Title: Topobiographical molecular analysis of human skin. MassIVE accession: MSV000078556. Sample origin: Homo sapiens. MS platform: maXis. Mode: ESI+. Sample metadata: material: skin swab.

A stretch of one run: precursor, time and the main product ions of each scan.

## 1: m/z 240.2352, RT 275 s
**top (above 70% of base peak)** 240.232
**high (30-70%)** 163.075
**mid (10-30%)** 105.034
**low (below 10%)** 98.976, 98.948, 210.101, 183.179, 116.015, 165.161, 192.117, 91.053, 201.917, 111.118, 123.112, 157.048, 139.114, 145.108, 164.082, 180.081, 237.102, 238.160, 97.104, 215.044, 226.939

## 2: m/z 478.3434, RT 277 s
**top (above 70% of base peak)** 316.284
**high (30-70%)** 317.286, 460.317
**mid (10-30%)** 358.292, 333.206, 125.092, 167.075, 452.366, 245.076, 358.098, 123.115, 390.769, 107.083, 147.115, 239.241, 266.166, 323.178, 349.429, 231.088, 261.040, 401.257, 462.178, 475.307, 278.217, 299.284, 460.214, 261.104, 475.265

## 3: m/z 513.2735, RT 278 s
**top (above 70% of base peak)** 513.266
**low (below 10%)** 261.111, 274.176, 173.023, 510.531, 229.092, 315.130, 211.045, 265.184, 146.045, 265.045, 319.102, 417.107, 462.165, 476.276, 511.195, 149.062, 200.240, 439.235, 211.131, 239.112, 325.158, 398.232, 479.325, 495.323, 277.182, 312.207, 313.047

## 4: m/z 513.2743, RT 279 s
**top (above 70% of base peak)** 261.109
**high (30-70%)** 275.087, 479.340, 511.219, 200.766, 369.199, 193.121, 277.117, 473.173, 269.129, 415.237, 213.039, 372.158, 398.197, 437.121, 125.097, 458.293, 459.315, 511.349, 337.108, 469.247, 478.316, 143.110, 165.094, 199.133, 272.139, 293.165, 297.181

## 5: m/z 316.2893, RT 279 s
**top (above 70% of base peak)** 149.060
**mid (10-30%)** 105.033, 280.262, 150.066, 250.253
**low (below 10%)** 93.071, 123.063, 151.069, 109.104, 278.075, 298.158, 281.266, 199.046, 235.168, 119.091, 248.891, 250.110, 264.107, 137.090, 192.076, 252.240, 261.114, 136.110, 211.001, 251.230, 262.253, 298.276

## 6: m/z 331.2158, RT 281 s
**top (above 70% of base peak)** 149.060
**mid (10-30%)** 105.033, 189.108, 150.063, 331.220, 277.214
**low (below 10%)** 304.141, 173.010, 279.201, 177.047, 269.009, 309.298, 196.995, 235.998, 311.051, 85.006, 99.043, 235.001, 269.043, 181.121, 295.053, 328.321, 119.008, 123.119, 158.101, 173.112, 190.113, 268.110

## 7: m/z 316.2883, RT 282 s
**top (above 70% of base peak)** 280.263
**high (30-70%)** 149.060
**mid (10-30%)** 281.266, 250.253
**low (below 10%)** 197.190, 105.033, 268.261, 263.234, 298.275, 316.288, 136.073, 251.251, 279.193

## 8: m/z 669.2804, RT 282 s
**top (above 70% of base peak)** 169.099, 170.105
**high (30-70%)** 210.147, 153.075, 199.125, 309.106, 539.706, 156.095, 542.148, 107.087, 219.139, 603.361, 154.134, 166.069, 223.133, 187.096, 309.153, 609.240, 141.071, 201.124, 280.154, 348.186, 93.075, 116.055, 147.081, 175.126, 177.090, 185.100

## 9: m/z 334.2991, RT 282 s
**top (above 70% of base peak)** 149.059
**high (30-70%)** 316.284
**mid (10-30%)** 150.063, 105.031, 317.292, 279.189, 75.059, 280.262, 180.987
**low (below 10%)** 209.079, 298.272, 154.092, 332.209, 138.065, 211.085, 227.059, 244.218, 264.114, 106.033, 161.141, 179.109, 183.063, 217.195, 262.175, 235.056, 254.151, 270.263, 288.269

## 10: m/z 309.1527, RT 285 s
**top (above 70% of base peak)** 255.101, 277.122, 235.075, 161.059, 267.101, 229.084, 185.096
**high (30-70%)** 137.059, 133.065, 162.066, 107.049, 147.080, 119.048, 147.042, 131.049, 163.072, 278.128, 102.047
**mid (10-30%)** 128.062, 171.080, 249.128, 149.057, 115.054, 207.077, 307.181, 249.091, 159.078, 145.063

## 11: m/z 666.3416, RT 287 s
**top (above 70% of base peak)** 649.305, 666.333
**high (30-70%)** 155.071, 650.307
**mid (10-30%)** 173.080, 217.108, 651.308, 111.042, 127.075, 627.346, 347.178
**low (below 10%)** 337.099, 528.244, 465.278, 365.128, 364.181, 664.319, 205.966, 633.865, 180.095, 275.953, 326.986, 330.157, 549.590, 179.032, 208.947, 609.412, 649.229

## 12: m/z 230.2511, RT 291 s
**top (above 70% of base peak)** 230.249
**low (below 10%)** 213.248, 195.139, 105.032, 160.994, 192.076, 208.100, 106.039, 123.046, 149.064, 139.114, 154.092, 212.235, 119.086, 157.048, 197.015, 165.123, 196.008, 105.933, 114.125, 179.969, 101.941, 184.124, 186.957, 111.076, 112.964, 130.121, 196.143

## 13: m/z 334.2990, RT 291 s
**top (above 70% of base peak)** 149.059
**high (30-70%)** 332.317, 105.033
**mid (10-30%)** 270.279, 150.064, 334.294, 107.042, 232.032, 295.176
**low (below 10%)** 109.066, 123.046, 191.110, 197.129, 131.898, 317.205, 327.655, 164.913, 263.092, 316.287, 223.133, 236.041, 277.915, 298.093, 106.037, 173.078, 182.990, 196.992, 205.080

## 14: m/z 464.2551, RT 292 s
**top (above 70% of base peak)** 147.117, 387.201
**high (30-70%)** 388.204
**mid (10-30%)** 207.139, 148.120, 267.159, 105.070, 327.180, 464.254, 119.086
**low (below 10%)** 233.100, 359.144, 265.140, 461.294, 337.104, 365.103, 216.946, 262.117, 313.202, 370.308, 462.219, 141.117, 227.119, 247.097, 251.035, 91.054, 146.808, 165.089

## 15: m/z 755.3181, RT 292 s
**top (above 70% of base peak)** 755.312
**mid (10-30%)** 365.139, 195.120, 117.071, 633.320, 218.104, 285.124, 434.228
**low (below 10%)** 405.130, 101.056, 392.205, 686.347, 109.068, 301.098, 463.179, 526.823, 309.190, 493.223, 129.068, 188.115, 293.906, 753.395, 95.087, 118.075, 133.060, 189.139, 271.192, 318.836

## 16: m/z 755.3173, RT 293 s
**top (above 70% of base peak)** 755.310
**mid (10-30%)** 105.072, 144.096
**low (below 10%)** 515.233, 753.400, 126.102, 576.245, 207.115, 309.127, 338.189, 627.793, 157.099, 195.118, 269.929, 313.183, 369.191, 586.297, 753.285, 195.100, 201.107, 291.171, 128.076, 169.096, 292.133, 353.193, 439.160, 611.176, 631.630

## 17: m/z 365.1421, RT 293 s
**top (above 70% of base peak)** 327.241, 227.068, 285.279, 91.055, 153.057, 195.127, 211.149, 232.057, 247.135, 199.113
**high (30-70%)** 125.097, 139.067, 193.146, 222.045, 276.181, 312.207, 213.002, 129.054, 164.074, 239.087, 361.916, 143.112, 169.055, 197.048, 239.170, 288.178, 354.207, 363.210

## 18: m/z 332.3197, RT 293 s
**top (above 70% of base peak)** 149.061
**mid (10-30%)** 105.035, 332.320, 294.278, 251.238, 330.305
**low (below 10%)** 150.066, 279.232, 107.072, 210.070, 109.097, 265.272, 112.991, 295.275, 209.120, 213.045, 276.261, 302.123, 314.298, 315.199, 191.187, 253.062, 261.217, 155.036, 167.111, 256.865, 277.256, 280.231

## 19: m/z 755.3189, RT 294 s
**top (above 70% of base peak)** 365.138, 103.056, 395.183, 195.116, 129.070, 515.218
**high (30-70%)** 337.107, 488.519, 752.427, 687.890, 254.081, 664.061, 206.106, 750.429, 753.480, 188.117, 221.101, 225.029, 257.114, 379.183, 165.095, 167.097, 484.091, 568.483, 724.230, 753.281, 97.063, 99.047

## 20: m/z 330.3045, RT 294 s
**top (above 70% of base peak)** 149.061
**high (30-70%)** 105.034
**mid (10-30%)** 95.087, 98.984, 294.278, 279.232, 312.294
**low (below 10%)** 189.114, 265.204, 330.304, 133.088, 147.119, 150.065, 185.999, 261.121, 120.916, 135.080, 125.092, 283.907, 106.062, 229.038, 268.250, 276.201, 287.112, 293.181, 119.086

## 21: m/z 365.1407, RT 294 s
**top (above 70% of base peak)** 365.136
**low (below 10%)** 161.138, 349.255, 354.203, 289.096, 301.132, 336.018, 235.937, 324.947, 341.077, 363.220, 252.060, 269.107, 314.220, 127.113, 276.198, 323.079, 243.098

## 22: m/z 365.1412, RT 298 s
**top (above 70% of base peak)** 363.205, 311.242, 111.045, 363.169, 306.213, 290.098, 311.186
**high (30-70%)** 243.085, 189.125, 197.132, 232.078, 265.055, 116.062, 161.098, 194.156, 275.201, 349.249

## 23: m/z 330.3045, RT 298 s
**top (above 70% of base peak)** 294.280
**high (30-70%)** 149.059
**mid (10-30%)** 264.269, 105.034, 295.282
**low (below 10%)** 312.290, 211.204, 277.265, 125.094, 123.115, 261.214, 150.064, 313.295, 251.196, 265.273

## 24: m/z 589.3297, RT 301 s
**top (above 70% of base peak)** 401.218
**high (30-70%)** 571.309, 227.127, 553.298, 415.234, 213.111, 402.220, 572.313, 535.289
**mid (10-30%)** 383.206, 397.222, 125.097, 554.303, 384.208, 403.224, 228.126, 573.340, 416.237, 398.216
**low (below 10%)** 139.075, 379.213, 176.099, 399.229, 214.126, 417.240, 586.445, 536.287, 337.103

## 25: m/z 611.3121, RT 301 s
**top (above 70% of base peak)** 611.303
**mid (10-30%)** 227.128, 245.139, 573.315, 337.104
**low (below 10%)** 117.070, 372.196, 403.230, 165.094, 444.677, 139.041, 177.113, 287.122, 415.472, 261.117, 338.164, 594.287, 213.069, 590.271, 608.355, 281.080, 342.164, 401.202, 231.957, 271.129, 398.217, 402.218, 435.099

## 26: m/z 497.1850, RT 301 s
**top (above 70% of base peak)** 261.110
**mid (10-30%)** 397.653, 302.168, 270.148, 325.115, 242.106, 262.111, 295.181, 99.043, 206.126, 213.089, 465.261, 209.146, 225.916, 277.213, 287.011, 343.158, 370.725, 465.308, 143.108, 209.117, 333.170, 495.246, 495.300, 160.994, 184.103, 203.125, 221.121

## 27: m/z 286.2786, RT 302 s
**top (above 70% of base peak)** 268.263
**high (30-70%)** 269.266
**mid (10-30%)** 238.251, 250.251
**low (below 10%)** 197.190, 113.966, 192.117, 218.081, 121.107, 208.020, 267.286, 125.059, 159.120, 201.039, 202.101, 159.143, 215.131, 240.229, 110.096, 140.826, 251.256, 262.137, 267.136, 267.182, 151.113, 182.074, 251.230, 268.051

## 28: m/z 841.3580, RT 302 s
**top (above 70% of base peak)** 841.346
**mid (10-30%)** 279.184, 601.265, 174.120, 255.139, 372.224, 455.513, 232.050, 366.883, 690.008, 728.135
**low (below 10%)** 205.131, 237.170, 336.940, 520.404, 592.587, 107.083, 127.050, 191.121, 193.091, 813.821, 105.074, 175.074, 275.188, 331.017, 413.145, 640.285, 671.845

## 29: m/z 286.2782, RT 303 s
**top (above 70% of base peak)** 268.264
**mid (10-30%)** 269.269, 238.252, 250.252
**low (below 10%)** 270.268

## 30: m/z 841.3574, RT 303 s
**top (above 70% of base peak)** 221.133, 421.206, 279.173
**high (30-70%)** 237.161, 507.316, 542.259, 125.061, 392.169, 435.298, 92.059, 110.073, 121.084, 131.095, 135.082, 142.077, 163.118, 197.129, 212.068, 232.114, 268.272, 401.238, 633.329, 771.406, 109.103, 118.070, 129.100, 157.099, 231.140

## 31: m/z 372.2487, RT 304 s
**top (above 70% of base peak)** 372.244
**high (30-70%)** 356.212
**low (below 10%)** 357.216, 340.181, 235.123, 328.194

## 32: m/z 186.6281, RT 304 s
**top (above 70% of base peak)** 179.111
**mid (10-30%)** 125.988, 119.073, 165.071, 147.066, 129.070, 171.095, 123.079, 140.084, 179.157, 185.120, 121.093, 125.074, 151.960, 143.955, 163.937, 128.964, 145.930, 181.086, 163.966

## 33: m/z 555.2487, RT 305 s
**top (above 70% of base peak)** 555.241
**mid (10-30%)** 131.083, 109.103
**low (below 10%)** 173.132, 245.133, 278.217, 317.170, 145.101, 158.113, 314.220, 162.994, 197.095, 215.131, 267.156, 323.229, 545.500, 105.067, 175.145, 199.958, 245.076, 290.216, 290.745, 544.252, 149.067, 294.920, 357.229, 415.225, 436.285

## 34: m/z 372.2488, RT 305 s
**top (above 70% of base peak)** 372.244
**high (30-70%)** 356.213
**low (below 10%)** 357.215, 340.180, 341.184, 235.123, 284.144, 251.155, 311.156

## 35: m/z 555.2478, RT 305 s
**top (above 70% of base peak)** 555.242
**low (below 10%)** 131.086, 173.133, 495.211, 107.084, 518.308, 113.110, 91.053, 118.077, 129.070, 229.131, 119.088, 313.199, 397.223, 403.104, 267.101, 476.274, 195.066, 261.175, 293.205, 365.160, 117.072, 128.058, 245.134, 534.315, 147.078, 151.110, 293.136

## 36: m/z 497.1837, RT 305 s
**top (above 70% of base peak)** 497.177
**mid (10-30%)** 261.108
**low (below 10%)** 495.293, 260.122, 107.087, 149.096, 404.194, 457.820, 232.123, 440.198, 119.084, 245.141, 277.071, 303.192, 351.242, 149.018, 370.131, 437.699, 447.263, 147.122, 160.994, 301.139, 359.088, 379.287, 127.075, 215.061, 296.119, 474.181

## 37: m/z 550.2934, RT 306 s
**top (above 70% of base peak)** 473.236
**high (30-70%)** 233.154
**mid (10-30%)** 173.134, 337.102, 413.217, 474.235, 311.187, 149.098, 246.139, 237.072, 171.119, 271.008, 548.368
**low (below 10%)** 206.975, 129.077, 139.076, 221.956, 233.078, 335.225, 354.195, 130.077, 141.970, 227.137, 314.315, 131.085, 361.238, 431.234, 145.097

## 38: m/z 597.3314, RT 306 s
**top (above 70% of base peak)** 597.324
**mid (10-30%)** 595.343
**low (below 10%)** 594.358, 243.063, 481.247, 494.748, 141.069, 193.157, 364.219, 137.060, 165.059, 349.147, 498.279, 210.144, 312.116, 401.182, 141.086, 263.068, 368.229, 490.802, 594.999, 595.409, 227.059, 290.084, 389.249, 393.659, 100.910, 211.097

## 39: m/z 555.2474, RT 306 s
**top (above 70% of base peak)** 555.242
**mid (10-30%)** 321.109, 537.341, 233.072
**low (below 10%)** 553.294, 495.215, 507.069, 538.008, 360.268, 199.032, 245.958, 325.198, 440.206, 209.114, 229.086, 338.251, 340.071, 99.041, 143.104, 399.710, 538.197, 107.046, 112.966, 177.084, 282.161, 95.092, 168.115, 173.133

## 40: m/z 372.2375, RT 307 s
**top (above 70% of base peak)** 356.211
**mid (10-30%)** 357.216, 340.181
**low (below 10%)** 341.181, 342.201, 235.121, 251.152, 327.191, 328.190

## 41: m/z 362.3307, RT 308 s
**top (above 70% of base peak)** 163.075
**high (30-70%)** 105.032
**mid (10-30%)** 164.079, 177.085, 243.107, 265.184, 165.082, 209.114
**low (below 10%)** 106.039, 147.119, 301.087, 292.905, 320.080, 211.085, 221.115, 305.189, 145.012, 233.087, 263.158, 275.102, 245.197, 260.815, 343.891

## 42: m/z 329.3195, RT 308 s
**top (above 70% of base peak)** 268.264
**high (30-70%)** 149.059
**mid (10-30%)** 105.033, 269.263, 221.118, 255.080
**low (below 10%)** 185.120, 265.194, 287.975, 154.072, 211.183, 231.981, 243.209, 301.098, 311.182, 151.018, 225.223, 277.212, 125.088, 127.110, 136.117, 143.086, 157.018, 183.036, 191.107, 131.091, 162.999, 232.053

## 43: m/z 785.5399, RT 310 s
**top (above 70% of base peak)** 268.263, 371.325
**mid (10-30%)** 372.331, 269.265
**low (below 10%)** 437.189, 211.205, 373.333, 435.704, 438.195

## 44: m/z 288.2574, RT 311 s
**top (above 70% of base peak)** 106.086, 288.254
**high (30-70%)** 227.199
**mid (10-30%)** 270.279, 270.242
**low (below 10%)** 88.076, 107.091, 271.242, 252.264

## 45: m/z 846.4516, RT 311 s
**top (above 70% of base peak)** 437.190
**high (30-70%)** 415.209, 119.085
**mid (10-30%)** 181.099, 416.213, 433.237, 561.323, 842.342, 432.240, 843.364, 417.210
**low (below 10%)** 438.185, 131.086, 418.505, 418.208, 425.239, 711.545, 243.088, 315.938, 227.138, 239.149, 107.079, 177.052, 237.182, 317.155, 501.256, 503.297, 555.178

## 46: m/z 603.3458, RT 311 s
**top (above 70% of base peak)** 415.232
**high (30-70%)** 227.128, 585.327, 567.316, 397.221
**mid (10-30%)** 586.333, 416.236, 125.095, 365.132, 568.319, 398.226
**low (below 10%)** 153.090, 228.132, 569.324, 171.099, 549.306, 189.114, 261.113, 245.139, 107.084, 379.206, 366.137, 587.333

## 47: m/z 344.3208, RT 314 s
**top (above 70% of base peak)** 308.294
**high (30-70%)** 163.076
**mid (10-30%)** 309.295, 105.033, 278.285, 225.221
**low (below 10%)** 164.080, 326.306, 344.318, 242.247, 306.275, 291.193, 279.285, 109.101, 310.300, 327.307

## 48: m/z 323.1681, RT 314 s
**top (above 70% of base peak)** 321.110
**mid (10-30%)** 321.203, 176.083, 133.065, 151.076, 239.108
**low (below 10%)** 308.297, 115.055, 230.129, 107.049, 171.083, 281.120, 105.070, 185.099, 308.137, 116.060, 207.094, 161.058, 193.088, 224.088, 283.268, 149.137, 154.082, 165.068, 169.073, 182.080, 206.909, 247.210

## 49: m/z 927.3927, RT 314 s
**top (above 70% of base peak)** 927.384
**high (30-70%)** 923.014
**mid (10-30%)** 924.010, 790.984
**low (below 10%)** 119.083, 507.234, 568.254, 748.330, 197.135, 747.311, 129.067, 567.257, 131.083, 627.266, 365.205, 924.422, 171.082, 171.119, 245.939, 305.188, 263.178, 268.157, 923.438, 202.027, 925.364, 677.972, 204.090, 247.010

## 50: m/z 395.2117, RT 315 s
**top (above 70% of base peak)** 177.091
**mid (10-30%)** 105.033, 273.170, 178.093, 201.113
**low (below 10%)** 106.037, 123.043, 274.170, 377.196, 393.224

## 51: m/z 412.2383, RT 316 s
**top (above 70% of base peak)** 177.091
**mid (10-30%)** 273.169, 105.033, 119.085, 201.112, 178.093, 377.190
**low (below 10%)** 106.036, 111.041, 378.197, 195.102, 91.052, 93.070, 111.081, 212.013, 225.056, 249.997, 331.216, 129.057, 155.108, 194.780, 123.042, 202.116, 360.219, 390.054, 105.068, 135.082, 151.074
